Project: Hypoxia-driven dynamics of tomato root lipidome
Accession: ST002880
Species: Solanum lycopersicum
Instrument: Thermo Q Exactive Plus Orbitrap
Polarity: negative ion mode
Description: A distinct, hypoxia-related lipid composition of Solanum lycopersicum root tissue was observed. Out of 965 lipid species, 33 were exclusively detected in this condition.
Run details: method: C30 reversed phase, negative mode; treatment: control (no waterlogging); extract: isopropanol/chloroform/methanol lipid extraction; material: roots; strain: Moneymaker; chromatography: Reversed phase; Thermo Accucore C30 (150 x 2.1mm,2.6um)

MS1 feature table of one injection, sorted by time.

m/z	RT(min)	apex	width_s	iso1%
112.9806	15.70	1.7e5	6	-
930.6595	15.70	1.4e5	8	57
146.9222	15.71	9.7e4	11	-
768.5549	15.73	3.4e5	14	51
745.5486	15.74	8.1e4	11	-
113.0240	15.76	1.1e5	4	-
113.9248	15.77	5.6e5	3	-
113.0226	15.78	1.7e5	8	-
142.9277	15.79	6.0e5	14	-
112.9448	15.79	1.5e5	16	-
112.9807	15.81	1.7e5	5	-
115.9150	15.81	1.2e5	9	-
158.9676	15.81	1.1e5	20	-
158.9689	15.81	9.8e4	18	-
144.9162	15.81	9.0e4	19	-
117.9177	15.83	4.2e5	17	-
160.9172	15.83	3.2e5	8	-
112.9801	15.83	2.0e5	10	-
115.9592	15.83	9.4e4	8	-
144.9779	15.83	7.5e4	8	-
257.9083	15.85	1.2e5	70	-
190.9203	15.85	8.6e4	89	-
730.5394	15.87	4.6e5	10	41
144.9794	15.92	7.5e4	10	-
142.9278	15.93	6.4e5	8	-
117.9177	15.93	4.1e5	13	-
102.9305	15.93	1.4e5	40	-
844.6072	15.94	2.6e5	14	55
158.9896	15.94	9.8e4	17	-
144.9172	15.95	6.9e4	3	-
100.9245	15.96	3.5e5	30	-
112.9802	15.96	1.7e5	10	-
134.9205	15.96	1.5e5	41	-
826.5607	15.96	1.4e5	14	48
115.9152	15.96	1.0e5	10	-
101.9399	15.96	1.0e5	31	-
142.9278	16.00	5.5e5	4	-
112.9456	16.01	1.4e5	9	-
856.6072	16.02	1.9e5	13	61
113.0222	16.04	1.3e5	5	-
158.9897	16.04	9.0e4	8	-
756.5548	16.04	7.6e4	14	52
116.9237	16.06	6.8e4	11	-
112.9808	16.07	1.5e5	4	-
794.5705	16.08	7.8e4	12	-
832.6074	16.09	3.1e5	13	48
101.9399	16.09	7.8e4	3	-
134.8936	16.10	3.7e5	5	-
801.5734	16.10	1.2e5	12	48
115.9245	16.10	1.0e5	12	-
113.0232	16.11	1.8e5	5	-
176.9123	16.12	2.1e5	3	-
112.9802	16.12	1.7e5	16	-
158.9678	16.12	1.0e5	10	-
144.9164	16.12	9.6e4	20	-
115.9152	16.14	1.1e5	10	-
101.9399	16.14	9.0e4	8	-
158.9107	16.14	8.2e4	13	-
144.8669	16.15	6.7e4	19	-
115.8783	16.18	1.0e5	9	-
158.9086	16.18	9.3e4	6	-
117.9177	16.21	4.0e5	7	-
131.9143	16.21	2.8e5	47	-
158.9675	16.21	1.2e5	26	-
535.4154	16.21	1.1e5	10	42
113.0231	16.23	2.0e5	7	-
115.9597	16.23	1.1e5	11	13
159.0390	16.23	9.6e4	12	-
158.9798	16.23	8.5e4	56	-
134.8933	16.24	6.3e5	8	-
115.9153	16.24	9.2e4	11	-
158.9897	16.26	1.1e5	18	-
135.8935	16.28	9.9e4	16	-
501.3949	16.30	1.2e5	10	-
100.9244	16.31	3.2e5	2	-
112.9801	16.32	1.7e5	12	-
118.9314	16.32	8.2e4	20	-
117.9177	16.33	4.6e5	6	-
102.9311	16.33	9.7e4	3	-
118.9228	16.36	5.5e5	85	-
134.9205	16.36	1.6e5	15	-
115.8790	16.36	1.0e5	13	-
113.0239	16.36	1.0e5	2	-
158.9095	16.36	8.4e4	11	-
244.8484	16.36	7.4e4	17	-
303.8984	16.38	3.3e5	65	-
130.9277	16.38	2.7e5	72	-
113.0224	16.42	1.5e5	7	-
335.9121	16.42	1.0e5	34	33
160.9173	16.43	3.9e5	26	-
160.9344	16.43	1.1e5	66	-
114.9327	16.45	4.4e5	46	-
112.9802	16.45	1.7e5	13	-
101.9226	16.45	1.3e5	99	-
115.9150	16.45	1.2e5	21	-
144.9163	16.45	1.0e5	13	-
144.8654	16.45	8.7e4	12	-
200.8505	16.45	8.4e4	28	-
134.8936	16.47	5.0e5	4	-
112.9445	16.47	1.4e5	23	-
756.5549	16.50	3.0e5	12	43
471.3842	16.50	1.3e5	10	33
159.0401	16.50	7.8e4	3	-
158.9897	16.51	9.1e4	12	-
134.8934	16.54	5.8e5	9	-
145.9300	16.54	3.6e5	240	-
199.8503	16.54	2.9e5	69	-
134.9206	16.54	1.6e5	7	-
112.9805	16.54	1.6e5	14	-
115.9595	16.54	1.1e5	14	-
101.9399	16.54	9.7e4	38	-
144.9170	16.54	8.7e4	17	-
118.9314	16.54	8.4e4	37	-
418.8761	16.54	6.7e4	25	-
128.9272	16.55	9.7e4	38	-
113.0219	16.58	8.0e4	5	-
117.9177	16.59	5.0e5	13	-
112.9801	16.59	1.6e5	13	-
115.9156	16.59	1.1e5	26	-
113.0230	16.60	2.0e5	13	-
158.9680	16.60	1.1e5	7	-
144.9787	16.60	7.6e4	14	-
115.9404	16.60	7.3e4	53	-
744.5551	16.61	6.7e4	10	48
113.9875	16.67	4.2e5	3	-
304.8984	16.67	8.6e4	62	-
112.9448	16.70	1.4e5	9	-
117.9177	16.71	4.2e5	5	-
827.5893	16.71	1.5e5	11	56
146.9204	16.72	3.7e5	99	-
417.8757	16.72	1.7e5	30	-
144.9282	16.72	1.0e5	218	-
115.8795	16.72	9.9e4	27	-
160.9173	16.73	4.1e5	26	-
100.9245	16.75	3.5e5	5	-
115.9150	16.77	1.1e5	25	-
144.9794	16.77	7.9e4	11	-
158.9677	16.79	1.1e5	17	-
144.9163	16.79	9.8e4	47	-
100.9245	16.81	3.3e5	26	-
832.6075	16.81	2.5e5	12	47
113.0233	16.81	1.8e5	9	-
112.9804	16.81	1.7e5	13	-
756.5549	16.81	1.6e5	12	44
115.9603	16.81	1.0e5	9	-
159.0400	16.81	9.8e4	10	-
991.6568	16.81	8.3e4	11	58
654.5679	16.87	8.3e4	9	33
149.9357	16.89	3.9e5	18	-
260.8989	16.89	1.6e5	60	-
113.0224	16.89	1.5e5	10	-
134.9205	16.89	1.3e5	7	-
218.8774	16.89	8.7e4	266	-
280.8982	16.89	7.3e4	16	-
751.4815	16.90	6.7e4	13	-
136.8903	16.91	4.2e5	9	-
293.1758	16.91	7.1e4	27	-
974.6240	16.94	2.3e5	13	63
862.6530	16.94	1.3e5	16	-
681.5120	16.94	1.3e5	11	-
104.1722	16.95	6.8e4	8	-
136.8904	16.97	4.3e5	4	-
219.8781	16.97	1.5e5	137	-
248.9602	16.97	1.2e5	14	-
149.9357	16.98	4.2e5	6	-
117.9177	16.98	3.7e5	10	-
113.0229	16.98	1.5e5	4	-
158.9675	16.98	1.2e5	15	-
342.8548	16.98	1.0e5	15	-
341.8572	16.98	1.0e5	15	-
261.9140	16.98	9.5e4	12	-
159.0386	16.98	9.4e4	5	-
115.9593	16.98	9.0e4	13	-
148.9176	16.98	8.7e4	330	-
221.8783	16.98	8.7e4	43	-
132.8989	16.98	7.9e4	16	-
112.9441	16.99	8.1e4	4	-
135.8935	17.00	1.5e5	16	9
216.8790	17.01	1.4e5	65	-
113.0238	17.01	1.4e5	7	-
112.9455	17.03	1.6e5	11	-
158.9101	17.03	9.7e4	18	-
158.9676	17.04	1.2e5	18	-
715.5110	17.08	6.8e4	5	-
158.9897	17.09	1.0e5	17	-
115.9152	17.10	9.4e4	10	-
932.6752	17.11	5.7e5	11	58
714.5067	17.11	1.3e5	12	-
840.5759	17.12	6.5e5	13	48
113.9248	17.12	5.9e5	5	-
112.9802	17.12	1.9e5	28	-
112.9808	17.12	1.7e5	5	-
158.9896	17.12	1.2e5	4	-
113.0242	17.12	1.0e5	4	-
158.9106	17.12	9.2e4	17	-
144.9171	17.12	7.3e4	3	-
158.9811	17.16	9.7e4	34	-
118.9314	17.16	8.3e4	35	-
115.8800	17.16	7.0e4	8	-
142.9278	17.18	6.2e5	21	-
